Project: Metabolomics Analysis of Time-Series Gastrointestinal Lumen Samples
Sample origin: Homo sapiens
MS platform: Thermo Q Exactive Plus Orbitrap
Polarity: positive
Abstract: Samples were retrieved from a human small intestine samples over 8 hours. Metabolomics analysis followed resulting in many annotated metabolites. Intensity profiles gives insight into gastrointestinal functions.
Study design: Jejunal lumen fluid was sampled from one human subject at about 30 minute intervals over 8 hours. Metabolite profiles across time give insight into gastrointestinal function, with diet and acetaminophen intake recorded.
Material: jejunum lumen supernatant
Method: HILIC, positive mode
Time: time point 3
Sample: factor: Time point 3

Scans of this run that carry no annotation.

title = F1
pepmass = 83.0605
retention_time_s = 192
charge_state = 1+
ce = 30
"m/z","int"
"56.0498","2"
"83.0605","100"

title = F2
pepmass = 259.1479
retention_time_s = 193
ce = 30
"m/z","int"
"57.0770","100"
"64.2444","83"
"71.2652","76"
"118.0880","80"
"239.0282","91"

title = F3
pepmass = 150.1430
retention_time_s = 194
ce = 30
"m/z","int"
"60.0812","8"
"91.0694","100"
"150.1429","28"

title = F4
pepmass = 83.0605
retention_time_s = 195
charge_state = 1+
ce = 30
"m/z","int"
"56.0498","2"
"83.0605","100"

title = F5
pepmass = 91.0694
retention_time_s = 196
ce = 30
"m/z","int"
"50.0156","2"
"51.8099","2"
"58.0244","1"
"91.0694","100"

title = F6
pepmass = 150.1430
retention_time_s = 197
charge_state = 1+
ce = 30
"m/z","int"
"60.0811","8"
"91.0693","100"
"150.1430","28"

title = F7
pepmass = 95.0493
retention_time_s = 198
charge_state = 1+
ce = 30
"m/z","int"
"67.0545","22"
"95.0493","100"

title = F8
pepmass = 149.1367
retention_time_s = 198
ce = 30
"m/z","int"
"90.0632","100"
"91.0692","55"
"105.0334","12"
"121.0286","10"
"149.1363","13"

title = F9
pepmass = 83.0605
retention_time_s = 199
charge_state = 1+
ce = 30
"m/z","int"
"56.0499","2"
"83.0605","100"

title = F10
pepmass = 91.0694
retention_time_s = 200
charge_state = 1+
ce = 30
"m/z","int"
"91.0694","100"

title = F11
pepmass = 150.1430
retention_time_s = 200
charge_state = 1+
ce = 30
"m/z","int"
"60.0811","9"
"91.0694","100"
"150.1430","28"

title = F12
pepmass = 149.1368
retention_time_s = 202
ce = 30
"m/z","int"
"90.0633","100"
"91.0694","37"
"105.0338","38"
"121.0282","14"
"149.1364","14"

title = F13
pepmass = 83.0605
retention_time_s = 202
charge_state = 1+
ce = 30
"m/z","int"
"56.0499","2"
"83.0605","100"

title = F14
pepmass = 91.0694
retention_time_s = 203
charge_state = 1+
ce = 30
"m/z","int"
"62.5446","1"
"76.9882","1"
"88.7954","1"
"91.0694","100"

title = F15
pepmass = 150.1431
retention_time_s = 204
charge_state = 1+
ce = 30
"m/z","int"
"60.0811","9"
"91.0694","100"
"150.1431","27"

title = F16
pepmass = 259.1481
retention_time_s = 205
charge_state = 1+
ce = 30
"m/z","int"
"69.3945","92"
"85.2537","95"
"86.4357","91"
"142.8344","95"
"172.8499","100"
"248.2144","98"

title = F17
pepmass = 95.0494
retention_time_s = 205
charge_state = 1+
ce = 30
"m/z","int"
"67.0543","28"
"95.0494","100"

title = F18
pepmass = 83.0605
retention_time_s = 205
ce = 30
"m/z","int"
"56.0499","2"
"83.0605","100"

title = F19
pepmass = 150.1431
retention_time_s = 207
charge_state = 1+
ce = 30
"m/z","int"
"60.0811","9"
"91.0694","100"
"150.1431","29"

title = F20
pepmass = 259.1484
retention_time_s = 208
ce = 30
"m/z","int"
"60.0418","78"
"75.0311","71"
"104.7616","76"
"158.2990","79"
"248.9884","100"

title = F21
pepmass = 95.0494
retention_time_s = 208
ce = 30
"m/z","int"
"67.0545","28"
"95.0495","100"

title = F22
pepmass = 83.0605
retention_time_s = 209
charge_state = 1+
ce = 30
"m/z","int"
"56.0499","2"
"83.0605","100"

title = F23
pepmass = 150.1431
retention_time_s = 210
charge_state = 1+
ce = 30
"m/z","int"
"60.0811","9"
"91.0694","100"
"150.1431","27"

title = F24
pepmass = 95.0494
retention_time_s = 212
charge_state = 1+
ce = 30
"m/z","int"
"67.0545","14"
"95.0495","100"

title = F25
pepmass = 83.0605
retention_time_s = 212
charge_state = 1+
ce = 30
"m/z","int"
"56.0499","2"
"83.0605","100"

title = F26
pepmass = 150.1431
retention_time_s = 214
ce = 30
"m/z","int"
"60.0811","7"
"91.0694","100"
"150.1429","27"

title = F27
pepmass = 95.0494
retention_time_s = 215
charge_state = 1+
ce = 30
"m/z","int"
"67.0545","20"
"95.0497","100"

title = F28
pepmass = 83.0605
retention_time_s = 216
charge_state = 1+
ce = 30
"m/z","int"
"56.0499","2"
"83.0605","100"

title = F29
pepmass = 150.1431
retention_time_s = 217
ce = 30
"m/z","int"
"60.0811","7"
"91.0694","100"
"150.1431","28"

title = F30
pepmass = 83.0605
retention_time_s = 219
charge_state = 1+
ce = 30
"m/z","int"
"56.0499","2"
"83.0605","100"

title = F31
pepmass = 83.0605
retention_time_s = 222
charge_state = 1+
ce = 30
"m/z","int"
"56.0499","2"
"83.0605","100"

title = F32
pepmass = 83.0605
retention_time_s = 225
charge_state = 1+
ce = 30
"m/z","int"
"56.0498","2"
"83.0605","100"

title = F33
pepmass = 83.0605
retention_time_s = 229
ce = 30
"m/z","int"
"56.0499","2"
"83.0605","100"

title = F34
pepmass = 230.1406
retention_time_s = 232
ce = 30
"m/z","int"
"124.0871","2"
"140.9998","2"
"230.1407","100"

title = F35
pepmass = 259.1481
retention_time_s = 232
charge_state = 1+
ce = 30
"m/z","int"
"86.0111","78"
"202.6949","100"
"239.7280","94"

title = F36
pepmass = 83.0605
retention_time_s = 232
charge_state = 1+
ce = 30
"m/z","int"
"56.0499","2"
"83.0605","100"

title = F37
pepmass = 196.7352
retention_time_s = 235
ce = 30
"m/z","int"
"81.0701","96"
"84.0445","95"
"95.0857","100"

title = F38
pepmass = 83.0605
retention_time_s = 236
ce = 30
"m/z","int"
"56.0499","2"
"83.0605","100"

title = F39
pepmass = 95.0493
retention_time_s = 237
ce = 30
"m/z","int"
"67.0547","22"
"95.0492","100"

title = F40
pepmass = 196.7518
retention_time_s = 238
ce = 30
"m/z","int"
"67.0544","48"
"81.0700","90"
"84.0445","98"
"95.0857","100"

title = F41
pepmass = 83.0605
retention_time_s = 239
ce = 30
"m/z","int"
"56.0499","2"
"83.0605","100"

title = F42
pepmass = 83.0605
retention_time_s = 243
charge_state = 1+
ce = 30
"m/z","int"
"56.0499","2"
"83.0605","100"

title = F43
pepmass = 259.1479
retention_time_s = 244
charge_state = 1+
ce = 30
"m/z","int"
"63.5511","83"
"120.9598","100"
"136.5553","93"
"140.5790","97"

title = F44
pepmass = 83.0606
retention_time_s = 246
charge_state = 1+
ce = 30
"m/z","int"
"56.0499","2"
"83.0605","100"

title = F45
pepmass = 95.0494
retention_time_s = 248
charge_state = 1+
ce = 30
"m/z","int"
"67.0545","46"
"95.0495","100"

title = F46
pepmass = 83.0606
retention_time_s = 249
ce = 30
"m/z","int"
"56.0499","2"
"83.0605","100"

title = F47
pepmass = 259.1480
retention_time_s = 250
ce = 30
"m/z","int"
"61.9936","78"
"143.9847","88"
"159.7554","88"
"202.6920","100"
"218.9978","89"

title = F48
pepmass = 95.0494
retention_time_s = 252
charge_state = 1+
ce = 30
"m/z","int"
"67.0545","43"
"95.0494","100"

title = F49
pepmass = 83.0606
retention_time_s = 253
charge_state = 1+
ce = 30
"m/z","int"
"56.0500","2"
"83.0606","100"

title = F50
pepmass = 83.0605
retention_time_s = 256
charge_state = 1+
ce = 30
"m/z","int"
"56.0498","2"
"83.0605","100"

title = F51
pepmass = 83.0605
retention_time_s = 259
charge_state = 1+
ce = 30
"m/z","int"
"56.0499","2"
"83.0605","100"

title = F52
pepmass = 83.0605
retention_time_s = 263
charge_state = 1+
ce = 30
"m/z","int"
"56.0499","2"
"83.0605","100"

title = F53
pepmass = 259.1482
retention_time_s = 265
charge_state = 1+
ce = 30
"m/z","int"
"51.1461","76"
"54.0266","76"
"56.0263","90"
"59.5520","100"
"66.1175","89"
"152.5533","76"

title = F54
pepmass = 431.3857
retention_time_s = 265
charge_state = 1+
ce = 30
"m/z","int"
"69.0700","55"
"81.0700","100"
"95.0854","93"
"107.0857","87"
"173.1332","60"
"178.9875","53"
"215.7893","51"
"228.1958","57"
"255.7175","67"
"413.3012","93"

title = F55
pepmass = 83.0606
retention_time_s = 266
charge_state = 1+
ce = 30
"m/z","int"
"56.0499","2"
"83.0605","100"

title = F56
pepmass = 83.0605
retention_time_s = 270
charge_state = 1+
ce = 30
"m/z","int"
"56.0499","2"
"83.0606","100"

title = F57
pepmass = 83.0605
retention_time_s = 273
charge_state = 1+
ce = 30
"m/z","int"
"56.0499","2"
"83.0605","100"

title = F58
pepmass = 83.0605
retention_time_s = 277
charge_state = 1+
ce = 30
"m/z","int"
"56.0499","2"
"83.0605","100"

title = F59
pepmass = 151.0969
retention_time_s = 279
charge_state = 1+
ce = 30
"m/z","int"
"89.0599","100"
"151.0976","3"

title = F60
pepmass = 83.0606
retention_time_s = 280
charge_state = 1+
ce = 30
"m/z","int"
"56.0499","2"
"83.0606","100"
